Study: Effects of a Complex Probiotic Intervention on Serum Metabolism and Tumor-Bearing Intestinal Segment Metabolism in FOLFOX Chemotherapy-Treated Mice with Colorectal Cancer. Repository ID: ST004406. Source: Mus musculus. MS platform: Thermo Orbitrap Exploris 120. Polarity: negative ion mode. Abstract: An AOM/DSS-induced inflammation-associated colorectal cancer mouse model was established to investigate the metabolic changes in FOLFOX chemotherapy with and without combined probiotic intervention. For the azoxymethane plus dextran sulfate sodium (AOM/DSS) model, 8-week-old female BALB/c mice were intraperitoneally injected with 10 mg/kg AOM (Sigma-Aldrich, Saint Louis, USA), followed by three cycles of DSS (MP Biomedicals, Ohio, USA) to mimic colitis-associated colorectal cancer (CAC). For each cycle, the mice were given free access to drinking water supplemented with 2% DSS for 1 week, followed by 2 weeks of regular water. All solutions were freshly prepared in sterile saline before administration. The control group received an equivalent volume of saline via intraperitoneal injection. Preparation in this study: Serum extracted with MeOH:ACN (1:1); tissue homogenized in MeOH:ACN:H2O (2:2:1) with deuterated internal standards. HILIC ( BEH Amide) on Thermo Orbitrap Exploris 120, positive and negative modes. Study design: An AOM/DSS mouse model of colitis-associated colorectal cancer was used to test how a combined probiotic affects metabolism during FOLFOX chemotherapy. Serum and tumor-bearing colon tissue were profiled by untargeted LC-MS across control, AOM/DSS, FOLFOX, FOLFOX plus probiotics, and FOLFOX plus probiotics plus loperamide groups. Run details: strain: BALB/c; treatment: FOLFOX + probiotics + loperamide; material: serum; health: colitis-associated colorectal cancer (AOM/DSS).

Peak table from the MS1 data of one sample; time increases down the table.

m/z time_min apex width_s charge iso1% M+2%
1193.672 1.89 8.4e5 3 - - -
777.572 1.89 8.2e5 3 - - -
1098.687 1.89 7.1e5 5 - - -
103.035 1.89 7.0e5 24 - - -
460.282 1.89 5.3e5 2 - - -
158.060 1.89 4.8e5 11 - - -
214.107 1.89 4.4e5 4 - - -
609.329 1.89 4.3e5 3 - - -
1023.638 1.89 3.3e5 5 - - -
611.370 1.89 3.3e5 7 - - -
98.024 1.90 1.5e6 11 - - -
664.378 1.90 1.4e6 5 - - -
528.307 1.90 1.4e6 4 - - -
293.174 1.90 1.2e6 23 - - -
1079.717 1.90 9.9e5 2 - - -
870.555 1.90 7.6e5 2 - - -
248.092 1.90 4.3e5 16 - - -
88.040 1.90 2.1e5 12 - - -
897.543 1.91 2.2e6 3 1 52 -
476.276 1.91 2.0e6 5 - - -
606.375 1.91 1.6e6 5 1 39 -
680.351 1.91 7.5e5 4 - - -
437.265 1.91 6.7e5 5 - - -
594.374 1.91 6.1e5 3 - - -
101.172 1.92 1.6e6 3 - - -
967.549 1.92 9.6e5 3 - - -
145.595 1.92 5.2e5 3 - - -
221.640 1.93 1.6e6 3 - - -
565.360 1.93 1.4e6 4 - - -
221.382 1.93 8.1e5 3 - - -
496.245 1.93 6.1e5 20 - - -
96.837 1.94 1.5e6 3 - - -
896.532 1.94 1.2e6 3 - - -
600.327 1.94 1.0e6 6 - - -
1091.721 1.94 9.5e5 4 - - -
283.066 1.94 4.7e5 7 - - -
506.324 1.95 1.7e6 4 - - -
452.277 1.95 1.7e6 4 - - -
806.493 1.95 9.6e5 7 - - -
672.370 1.95 7.2e5 5 - - -
670.355 1.96 1.7e6 3 - - -
152.023 1.96 9.8e5 6 - - -
830.494 1.96 6.7e5 7 - - -
1063.689 1.97 1.7e6 3 1 58 -
1043.605 1.97 1.2e6 3 - - -
566.346 1.97 1.1e6 3 - - -
875.558 1.97 9.6e5 3 - - -
119.298 1.97 7.2e5 3 - - -
564.329 1.97 7.1e5 3 - - -
214.108 1.97 5.0e5 5 - - -
116.631 1.99 2.0e6 3 - - -
95.839 1.99 2.0e6 3 - - -
786.401 1.99 1.5e6 3 1 53 -
95.615 1.99 1.4e6 3 - - -
810.524 1.99 1.2e6 7 1 46 -
116.742 1.99 1.1e6 3 - - -
555.291 1.99 1.0e6 3 - - -
138.587 1.99 9.2e5 4 - - -
298.068 1.99 8.5e5 5 - - -
522.260 1.99 6.2e5 3 - - -
494.322 1.99 5.6e5 5 - - -
117.019 1.99 4.5e5 4 - - -
760.511 1.99 4.4e5 3 - - -
205.028 1.99 4.3e5 3 - - -
131.034 1.99 3.8e5 4 - - -
210.016 1.99 3.7e5 3 - - -
133.050 1.99 3.6e5 3 - - -
136.891 1.99 3.6e5 3 - - -
632.340 2.00 1.7e6 3 - - -
1047.657 2.00 1.3e6 3 - - -
576.330 2.00 1.1e6 5 1 46 -
568.394 2.00 1.1e6 3 - - -
904.563 2.00 8.0e5 3 - - -
598.371 2.00 4.6e5 7 - - -
435.249 2.00 4.3e5 3 - - -
84.712 2.00 4.1e5 3 - - -
1071.658 2.00 3.8e5 3 - - -
158.082 2.00 3.7e5 2 - - -
219.174 2.00 3.2e5 43 - - -
138.838 2.00 2.9e5 3 - - -
660.347 2.00 2.6e5 4 - - -
244.082 2.00 2.3e5 5 - - -
300.065 2.00 2.2e5 4 - - -
116.071 2.00 2.2e5 3 - - -
92.725 2.01 2.1e6 2 - - -
636.346 2.01 2.0e6 4 1 36 -
566.380 2.01 1.6e6 3 1 35 -
409.234 2.01 1.2e6 5 1 36 -
217.002 2.01 1.1e6 5 - - -
498.261 2.01 9.4e5 3 - - -
630.328 2.01 6.0e5 2 - - -
1035.656 2.01 5.8e5 3 1 66 -
156.990 2.01 5.5e5 5 - - -
87.045 2.01 4.7e5 6 - - -
109.040 2.01 4.4e5 5 - - -
128.035 2.01 4.2e5 8 - - -
999.636 2.01 4.0e5 3 - - -
158.060 2.01 3.9e5 5 - - -
94.980 2.01 3.1e5 3 - - -
116.928 2.01 3.0e5 4 - - -
106.040 2.01 2.6e5 5 - - -
245.092 2.01 2.5e5 4 - - -
135.031 2.01 2.0e5 3 - - -
1079.684 2.02 2.2e6 2 - - -
973.620 2.02 1.8e6 3 1 53 -
1052.646 2.02 1.8e6 4 - - -
494.359 2.02 1.7e6 3 1 27 -
807.499 2.02 1.6e6 5 1 69 -
466.293 2.02 1.5e6 3 - - -
798.380 2.02 1.5e6 3 1 33 39
151.060 2.02 1.2e6 3 - - -
282.251 2.02 8.5e5 88 - - -
825.399 2.02 7.3e5 3 1 38 -
528.285 2.02 6.3e5 3 1 49 -
394.102 2.02 5.4e5 3 - - -
535.151 2.02 3.8e5 3 - - -
186.113 2.02 3.7e5 4 - - -
155.001 2.02 3.5e5 3 - - -
947.606 2.03 1.7e6 3 1 56 -
582.340 2.03 1.6e6 3 - - -
570.339 2.03 1.5e6 4 - - -
325.087 2.03 1.1e6 5 - - -
696.368 2.03 8.8e5 3 - - -
303.049 2.03 6.7e5 5 - - -
330.068 2.03 4.9e5 6 - - -
217.051 2.03 4.7e5 4 - - -
247.012 2.03 4.3e5 3 - - -
461.247 2.03 3.2e5 4 2 70 -
462.255 2.03 3.1e5 4 - - -
275.057 2.03 3.0e5 5 - - -
223.038 2.03 2.5e5 4 - - -
615.276 2.03 2.1e5 6 - - -
231.991 2.03 1.9e5 4 - - -
249.078 2.04 1.8e6 3 - - -
526.313 2.04 1.5e6 3 - - -
543.339 2.04 8.0e5 3 - - -
357.104 2.04 7.6e5 3 - - -
516.321 2.04 6.4e5 3 - - -
905.562 2.04 6.2e5 5 1 37 -
617.272 2.04 5.9e5 5 - - -
379.086 2.04 4.7e5 3 - - -
241.092 2.04 4.3e5 3 - - -
248.081 2.04 4.0e5 3 - - -
226.995 2.04 2.8e5 8 - - -
241.216 2.04 1.6e5 68 - - -
610.370 2.05 1.1e6 5 1 36 -
564.290 2.05 7.2e5 3 - - -
537.254 2.05 6.7e5 3 - - -
510.235 2.05 6.0e5 3 - - -
656.355 2.05 4.7e5 4 - - -
553.228 2.05 4.2e5 3 - - -
474.261 2.05 4.1e5 3 - - -
464.313 2.05 3.7e5 3 - - -
325.031 2.05 2.7e5 3 - - -
925.515 2.06 9.3e5 3 - - -
927.534 2.06 5.0e5 3 - - -
632.354 2.06 4.5e5 5 - - -
631.251 2.06 1.9e5 3 - - -
970.524 2.06 1.4e5 5 - - -
307.033 2.07 2.2e6 5 1 12 -
217.011 2.07 2.1e6 7 1 9 9
901.541 2.07 1.7e6 3 1 47 -
923.501 2.07 1.3e6 2 1 44 -
179.055 2.07 1.1e6 4 - - -
146.982 2.07 3.5e5 7 - - -
288.985 2.07 3.2e5 7 - - -
379.212 2.07 3.0e5 5 - - -
764.554 2.07 2.5e5 5 - - -
305.142 2.07 2.3e5 3 - - -
227.201 2.07 2.1e5 14 - - -
162.956 2.07 2.1e5 7 - - -
295.227 2.07 1.3e5 66 - - -
197.807 2.08 2.2e6 3 - - -
672.349 2.08 1.8e6 3 1 49 -
195.810 2.08 1.6e6 3 - - -
71.013 2.08 1.3e6 5 - - -
115.020 2.08 1.3e6 7 - - -
199.804 2.08 1.2e6 3 - - -
291.056 2.08 1.1e6 5 - - -
791.588 2.08 5.5e5 5 1 52 -
270.974 2.08 5.1e5 7 - - -
114.024 2.08 3.6e5 7 - - -
846.583 2.08 2.7e5 5 1 78 -
263.058 2.08 2.4e5 5 - - -
925.747 2.08 2.1e5 4 - - -
417.321 2.08 2.0e5 14 - - -
396.075 2.08 1.5e5 3 - - -
201.801 2.08 1.4e5 3 - - -
438.297 2.10 1.1e6 3 - - -
190.051 2.10 5.7e5 5 - - -
565.245 2.10 5.6e5 2 - - -
440.191 2.10 5.4e5 2 - - -
642.339 2.10 5.0e5 3 - - -
397.072 2.10 3.8e5 3 - - -
174.001 2.10 2.7e5 11 - - -
255.821 2.10 1.8e5 4 - - -
252.979 2.10 1.8e5 5 - - -
447.092 2.11 1.3e6 3 - - -
648.349 2.11 1.2e6 3 1 46 -
417.117 2.11 6.4e5 3 - - -
621.313 2.11 2.1e5 3 - - -
330.202 2.11 2.0e5 3 - - -
277.216 2.11 1.7e5 61 - - -
618.339 2.12 9.9e5 3 - - -
295.129 2.12 3.7e5 3 - - -
119.946 2.12 2.3e5 20 - - -
626.343 2.12 1.7e5 2 - - -
844.604 2.12 1.3e5 9 - - -
235.973 2.12 1.3e5 3 - - -
540.271 2.13 1.6e6 3 1 31 -
273.169 2.13 1.8e5 4 - - -
285.206 2.13 1.5e5 3 - - -
230.996 2.13 1.4e5 3 - - -
283.081 2.14 1.1e6 3 - - -
628.381 2.14 8.4e5 3 1 31 -
171.027 2.14 6.7e5 5 - - -
142.050 2.14 5.6e5 3 - - -
574.326 2.14 1.8e5 3 - - -
816.572 2.14 1.8e5 8 - - -
602.345 2.14 1.6e5 5 - - -
871.687 2.14 8.0e4 7 - - -
223.015 2.14 7.5e4 3 - - -
581.362 2.14 6.4e4 4 - - -
173.081 2.14 6.2e4 8 - - -
179.032 2.14 4.4e4 10 - - -
198.906 2.14 3.6e4 4 - - -
598.370 2.15 1.8e6 3 1 32 7
151.061 2.15 4.7e5 5 - - -
103.035 2.15 3.5e5 5 - - -
601.345 2.15 2.3e5 3 - - -
222.076 2.15 2.1e5 3 - - -
248.081 2.15 1.9e5 3 - - -
158.060 2.15 1.5e5 8 - - -
257.238 2.15 1.3e5 60 - - -
247.062 2.15 1.1e5 12 - - -
818.587 2.15 9.6e4 9 - - -
256.093 2.15 9.5e4 10 - - -
624.384 2.15 5.4e4 3 - - -
250.081 2.15 5.3e4 3 - - -
189.034 2.15 4.7e4 3 - - -
516.271 2.16 9.1e5 3 1 28 -
296.072 2.16 4.8e5 4 1 11 -
594.339 2.16 3.2e5 6 1 40 -
131.071 2.16 2.8e5 3 - - -
624.350 2.16 1.5e5 5 - - -
121.029 2.16 1.2e5 42 - - -
635.282 2.16 6.7e4 8 - - -
281.175 2.16 6.6e4 6 - - -
868.605 2.16 6.4e4 12 - - -
311.185 2.16 6.4e4 4 - - -
467.299 2.16 6.3e4 6 - - -
118.992 2.16 6.2e4 10 - - -
658.334 2.16 5.5e4 3 - - -
141.013 2.16 4.1e4 6 - - -
155.009 2.18 7.4e5 3 - - -
111.019 2.18 4.2e5 3 - - -
239.986 2.18 3.8e5 3 - - -
216.980 2.18 3.2e5 3 - - -
269.053 2.18 2.0e5 3 - - -
233.154 2.18 1.2e5 37 - - -
619.456 2.18 9.2e4 6 - - -
233.077 2.18 8.9e4 4 - - -
135.920 2.18 6.7e4 13 - - -
604.287 2.18 6.0e4 8 - - -
971.527 2.18 5.0e4 5 - - -
159.029 2.18 3.8e4 24 - - -
872.691 2.18 3.1e4 5 - - -
214.076 2.19 2.0e6 2 - - -
215.053 2.19 1.3e6 3 1 9 -
229.068 2.19 1.2e6 2 - - -
231.027 2.19 6.1e5 3 - - -
185.042 2.19 5.8e5 3 - - -
134.894 2.19 4.7e5 15 - - -
147.066 2.19 4.4e5 3 - - -
283.190 2.19 3.7e5 6 1 21 -
607.346 2.19 2.7e5 3 - - -
321.049 2.19 2.2e5 3 - - -
261.028 2.19 2.2e5 3 - - -
245.083 2.19 2.1e5 3 - - -
626.401 2.19 2.1e5 3 - - -
136.891 2.19 1.9e5 11 - - -
445.076 2.19 1.7e5 3 - - -
291.039 2.19 1.6e5 3 - - -
193.071 2.19 1.4e5 3 - - -
88.040 2.19 1.3e5 11 - - -
162.982 2.19 1.0e5 35 - - -
817.576 2.19 9.8e4 9 - - -
241.118 2.19 8.9e4 4 - - -
884.535 2.19 8.0e4 8 - - -
546.295 2.19 6.5e4 3 - - -
210.949 2.19 6.1e4 14 - - -
223.027 2.19 6.0e4 6 - - -
319.226 2.19 5.4e4 6 - - -
248.972 2.19 5.0e4 40 - - -
464.156 2.19 4.8e4 6 - - -
274.060 2.19 4.6e4 11 - - -
199.133 2.19 4.0e4 15 - - -
311.222 2.19 3.9e4 4 - - -
153.992 2.19 3.4e4 26 - - -
171.831 2.19 3.4e4 3 - - -
189.040 2.20 2.0e6 3 - - -
407.279 2.20 1.5e6 4 1 25 4
570.339 2.20 8.4e5 4 1 27 -
592.324 2.20 1.9e5 3 - - -
600.349 2.20 1.7e5 3 - - -
596.355 2.20 1.6e5 3 - - -
864.572 2.20 1.2e5 9 1 78 -
269.211 2.20 1.1e5 6 - - -
243.898 2.20 1.0e5 13 - - -
133.050 2.20 6.6e4 5 - - -
165.836 2.20 6.2e4 8 - - -
160.061 2.20 5.6e4 8 - - -
325.183 2.20 4.4e4 14 - - -
182.988 2.20 4.2e4 39 - - -
203.989 2.20 3.6e4 7 - - -
239.059 2.20 3.6e4 16 - - -
195.932 2.20 3.2e4 19 - - -
253.020 2.20 2.9e4 16 - - -
287.057 2.21 6.1e5 4 - - -
496.303 2.21 4.4e5 3 1 44 16
255.159 2.21 3.6e5 4 1 19 -
257.175 2.21 2.7e5 4 - - -
683.098 2.21 1.0e5 36 - - -
247.042 2.21 9.7e4 4 - - -
184.047 2.21 7.1e4 4 - - -
892.605 2.21 5.3e4 8 - - -
634.334 2.21 4.3e4 4 - - -
222.951 2.21 4.2e4 25 - - -
278.220 2.21 3.8e4 7 - - -
226.011 2.21 3.0e4 11 - - -
302.054 2.22 6.1e5 3 - - -
246.991 2.22 4.4e5 3 - - -
157.011 2.22 9.2e4 4 - - -
173.025 2.22 7.5e4 13 - - -
135.894 2.22 5.1e4 11 - - -
192.855 2.22 4.1e4 11 - - -
540.329 2.23 2.6e5 4 1 24 -
162.939 2.23 1.2e5 25 - - -
556.324 2.23 1.2e5 3 - - -
232.997 2.23 7.7e4 5 - - -
144.012 2.23 5.5e4 4 - - -
186.034 2.23 5.1e4 5 - - -
100.022 2.23 4.6e4 6 - - -
245.894 2.23 2.9e4 8 - - -
225.185 2.23 2.8e4 18 - - -
172.029 2.23 2.8e4 7 - - -
117.055 2.25 1.7e5 4 - - -
568.360 2.25 1.7e5 5 1 29 -
99.008 2.25 6.8e4 11 - - -
188.971 2.25 6.5e4 4 - - -
747.563 2.25 6.4e4 4 - - -
263.094 2.25 6.2e4 4 - - -
243.967 2.25 5.1e4 10 - - -
802.556 2.25 4.9e4 4 - - -
171.946 2.25 4.2e4 5 - - -
213.006 2.25 4.0e4 3 - - -
120.020 2.25 3.6e4 18 - - -
215.072 2.26 1.8e6 3 - - -
73.029 2.26 1.0e6 3 - - -
214.076 2.26 4.3e5 3 - - -
231.067 2.26 1.4e5 8 - - -
509.237 2.26 8.8e4 3 - - -
477.102 2.26 7.6e4 4 - - -
445.126 2.26 7.4e4 3 - - -
332.109 2.26 6.4e4 4 - - -
564.329 2.26 6.0e4 3 - - -
385.997 2.26 4.3e4 4 - - -
207.050 2.26 4.0e4 6 - - -
285.169 2.26 3.4e4 4 - - -
185.118 2.26 3.2e4 12 - - -
151.948 2.26 3.1e4 10 - - -
485.067 2.26 2.8e4 6 - - -
306.057 2.27 2.2e6 4 1 10 3
242.077 2.27 1.1e6 4 1 11 -
153.030 2.27 2.6e5 4 - - -
487.130 2.27 2.2e5 4 - - -
344.012 2.27 2.0e5 4 - - -
202.986 2.27 1.9e5 6 - - -
301.020 2.27 1.9e5 4 - - -
127.001 2.27 1.9e5 6 - - -
188.092 2.27 1.6e5 3 - - -
216.055 2.27 1.2e5 7 - - -
225.926 2.27 1.1e5 14 - - -
355.075 2.27 1.0e5 4 - - -
395.099 2.27 1.0e5 4 - - -
350.064 2.27 9.9e4 3 - - -
253.144 2.27 8.5e4 7 - - -
158.118 2.27 7.9e4 4 - - -
265.043 2.27 6.9e4 4 - - -
316.993 2.27 6.6e4 4 - - -
299.073 2.27 6.3e4 10 - - -
303.017 2.27 6.0e4 3 - - -
244.058 2.27 6.0e4 4 - - -
302.098 2.27 5.9e4 4 - - -
371.048 2.27 5.8e4 3 - - -
187.009 2.27 5.4e4 4 - - -
278.054 2.27 5.2e4 4 - - -
523.253 2.27 4.8e4 4 - - -
290.068 2.27 4.7e4 4 - - -
142.975 2.27 4.6e4 6 - - -
